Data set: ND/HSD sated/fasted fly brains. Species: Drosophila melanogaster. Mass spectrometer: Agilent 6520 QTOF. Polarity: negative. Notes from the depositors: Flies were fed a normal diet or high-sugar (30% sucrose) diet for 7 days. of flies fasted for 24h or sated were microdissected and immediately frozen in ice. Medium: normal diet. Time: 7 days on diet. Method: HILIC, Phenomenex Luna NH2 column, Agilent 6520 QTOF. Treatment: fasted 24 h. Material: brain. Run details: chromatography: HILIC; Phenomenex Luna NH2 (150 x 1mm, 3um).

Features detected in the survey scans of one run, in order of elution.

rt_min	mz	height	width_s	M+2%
34.22	195.037	7.5e2	22	-
34.24	253.021	1.2e3	15	-
34.24	710.472	6.8e2	103	-
34.25	330.915	8.3e2	10	-
34.25	137.936	7.9e2	41	-
34.25	227.199	7.3e2	16	-
34.25	517.846	7.2e2	14	-
34.25	212.916	6.6e2	38	-
34.27	287.912	7.7e2	20	-
34.27	138.019	7.0e2	30	-
34.27	434.970	6.5e2	29	-
34.29	318.887	1.4e3	57	-
34.29	294.890	9.0e2	67	-
34.30	234.922	1.6e3	128	-
34.30	196.906	8.0e2	9	-
34.30	212.074	7.9e2	39	-
34.32	257.924	1.3e3	21	-
34.32	314.899	8.1e2	29	-
34.32	448.987	6.9e2	8	-
34.34	247.049	1.6e3	29	-
34.34	253.017	9.8e2	25	-
34.34	272.878	9.1e2	23	-
34.35	415.875	8.5e2	32	-
34.35	176.928	8.4e2	30	-
34.35	605.998	7.5e2	18	-
34.37	194.902	1.0e3	18	-
34.37	227.202	7.4e2	19	-
34.39	358.879	1.0e3	91	-
34.42	192.903	1.7e3	46	-
34.42	656.791	6.5e2	15	-
34.44	233.045	1.4e3	143	-
34.44	195.033	7.4e2	17	-
34.44	313.910	7.0e2	11	-
34.45	958.971	1.3e3	233	-
34.45	520.844	7.1e2	22	-
34.47	176.930	9.6e2	6	-
34.47	294.887	8.2e2	7	-
34.47	536.800	7.3e2	10	-
34.47	116.999	6.8e2	15	-
34.52	311.907	7.5e2	30	-
34.52	168.961	7.1e2	16	-
34.57	196.902	9.2e2	13	-
34.57	807.990	6.8e2	20	-
34.57	205.159	6.6e2	16	-
34.59	227.200	8.0e2	14	-
34.65	176.928	8.8e2	19	-
34.67	235.183	1.1e3	13	-
34.67	330.915	8.7e2	40	-
34.67	272.883	8.6e2	8	-
34.69	137.937	8.9e2	12	-
34.69	212.076	6.6e2	28	-
34.70	370.869	1.1e3	9	-
34.72	214.912	1.1e3	24	-
34.72	968.994	8.8e2	23	-
34.72	176.982	7.5e2	33	-
34.72	967.262	7.1e2	8	-
34.72	195.032	7.0e2	10	-
34.72	519.850	6.7e2	6	-
34.74	174.060	7.2e2	6	-
34.75	517.854	7.9e2	25	-
34.75	254.904	7.7e2	66	-
34.75	287.908	7.5e2	18	-
34.75	477.835	7.4e2	27	-
34.77	177.040	1.7e3	99	-
34.77	235.180	1.1e3	10	-
34.79	285.046	1.8e3	97	-
34.79	209.934	6.9e2	22	-
34.79	152.034	6.6e2	8	-
34.80	114.926	9.8e2	60	-
34.80	135.970	8.0e2	19	-
34.82	212.915	9.6e2	29	-
34.82	209.932	7.3e2	36	-
34.82	227.203	6.6e2	23	-
34.84	281.247	6.7e2	14	-
34.85	198.953	6.6e2	14	-
34.87	579.814	7.3e2	86	-
34.89	208.072	1.8e3	19	-
34.89	312.906	1.7e3	128	-
34.89	247.048	1.3e3	23	-
34.89	261.057	7.4e2	25	-
34.90	176.931	7.9e2	11	-
34.90	724.480	7.0e2	45	-
34.92	318.891	8.8e2	10	-
34.92	723.987	7.5e2	25	-
34.92	1036.060	6.6e2	11	-
34.94	519.847	7.1e2	25	-
34.94	297.033	6.4e2	5	-
34.95	209.067	9.5e2	25	-
34.99	517.848	6.7e2	43	-
35.00	314.898	7.1e2	13	-
35.00	441.874	7.1e2	15	-
35.02	235.179	9.6e2	6	-
35.04	500.838	1.0e3	70	-
35.04	194.901	8.6e2	6	-
35.04	205.158	7.2e2	19	-
35.05	727.991	7.4e2	91	-
35.07	1042.039	9.1e2	132	-
35.07	256.237	6.9e2	30	-
35.09	807.998	8.3e2	12	-
35.09	199.167	7.4e2	7	-
35.09	354.853	7.2e2	57	-
35.10	352.854	1.2e3	4	-
35.10	209.070	8.2e2	22	-
35.10	227.201	8.1e2	88	-
35.12	499.840	7.4e2	6	-
35.14	214.910	8.1e2	13	-
35.14	137.934	6.6e2	16	-
35.15	287.911	9.1e2	49	-
35.17	247.045	1.4e3	9	-
35.17	435.083	1.4e3	25	-
35.17	413.872	6.8e2	14	-
35.19	274.882	1.2e3	9	-
35.20	807.989	7.5e2	40	-
35.22	318.887	1.0e3	42	-
35.22	141.016	8.6e2	54	-
35.22	434.095	7.4e2	13	-
35.22	261.058	7.3e2	37	-
35.24	314.907	7.4e2	9	-
35.24	196.905	6.9e2	6	-
35.25	352.857	1.3e3	40	-
35.25	176.928	8.4e2	34	-
35.27	233.044	1.3e3	25	-
35.27	434.970	8.6e2	30	-
35.27	710.966	7.2e2	24	-
35.27	294.887	6.4e2	4	-
35.29	312.987	8.0e2	7	-
35.30	723.980	7.5e2	45	-
35.32	257.923	1.4e3	67	-
35.32	199.170	8.9e2	30	-
35.34	311.905	7.9e2	49	-
35.37	275.107	6.5e2	10	-
35.39	605.998	6.6e2	96	-
35.44	208.070	2.0e3	45	-
35.44	1034.983	8.9e2	15	-
35.44	135.970	7.4e2	18	-
35.45	259.923	7.1e2	8	-
35.47	283.264	1.8e3	125	-
35.47	233.045	1.3e3	15	-
35.47	370.868	1.1e3	46	-
35.47	141.015	1.1e3	12	-
35.49	253.020	9.7e2	33	-
35.50	132.936	1.8e3	137	-
35.50	417.073	7.6e2	8	-
35.50	535.807	7.3e2	20	-
35.50	536.811	6.6e2	9	-
35.52	214.912	9.6e2	67	-
35.52	458.829	7.7e2	25	-
35.52	415.871	6.9e2	14	-
35.54	354.857	7.1e2	5	-
35.55	430.831	6.9e2	29	-
35.55	138.941	6.8e2	5	-
35.57	150.936	1.3e3	75	-
35.59	274.880	1.3e3	119	-
35.59	137.936	9.2e2	14	-
35.59	260.917	6.6e2	7	-
35.62	194.902	9.1e2	9	-
35.62	318.890	8.6e2	24	-
35.62	212.073	8.1e2	39	-
35.62	271.084	7.0e2	15	-
35.64	253.018	1.0e3	15	-
35.65	196.903	8.6e2	56	-
35.67	212.913	9.9e2	41	-
35.69	285.049	1.6e3	21	-
35.69	227.198	7.3e2	9	-
35.69	517.848	7.1e2	30	-
35.69	313.909	6.5e2	16	-
35.69	98.954	6.4e2	12	-
35.70	473.843	1.2e3	48	-
35.70	293.891	9.9e2	91	-
35.70	209.067	9.4e2	51	-
35.70	205.159	7.4e2	12	-
35.72	312.905	1.6e3	10	-
35.72	330.916	1.1e3	57	-
35.72	254.904	7.4e2	16	-
35.74	135.969	7.9e2	22	-
35.74	260.919	7.0e2	47	-
35.79	234.921	1.5e3	18	-
35.80	134.970	8.1e2	12	-
35.82	311.908	8.3e2	33	-
35.84	723.478	8.5e2	50	-
35.85	214.915	9.3e2	12	-
35.85	374.852	7.2e2	85	-
35.87	112.985	6.6e2	39	-
35.87	416.873	6.4e2	33	-
35.90	257.925	1.3e3	70	-
35.90	256.235	6.9e2	42	-
35.92	287.908	7.0e2	8	-
35.92	198.953	6.8e2	43	-
35.94	233.043	1.6e3	23	-
35.94	212.074	8.1e2	17	-
35.97	193.051	1.1e3	13	-
35.97	386.814	6.5e2	9	-
36.00	174.059	6.4e2	34	-
36.02	356.993	1.0e3	46	-
36.02	380.904	9.8e2	48	-
36.05	1042.047	7.8e2	8	-
36.05	275.106	6.5e2	43	-
36.07	198.954	6.8e2	8	-
36.10	233.047	1.1e3	18	-
36.12	283.264	1.8e3	46	-
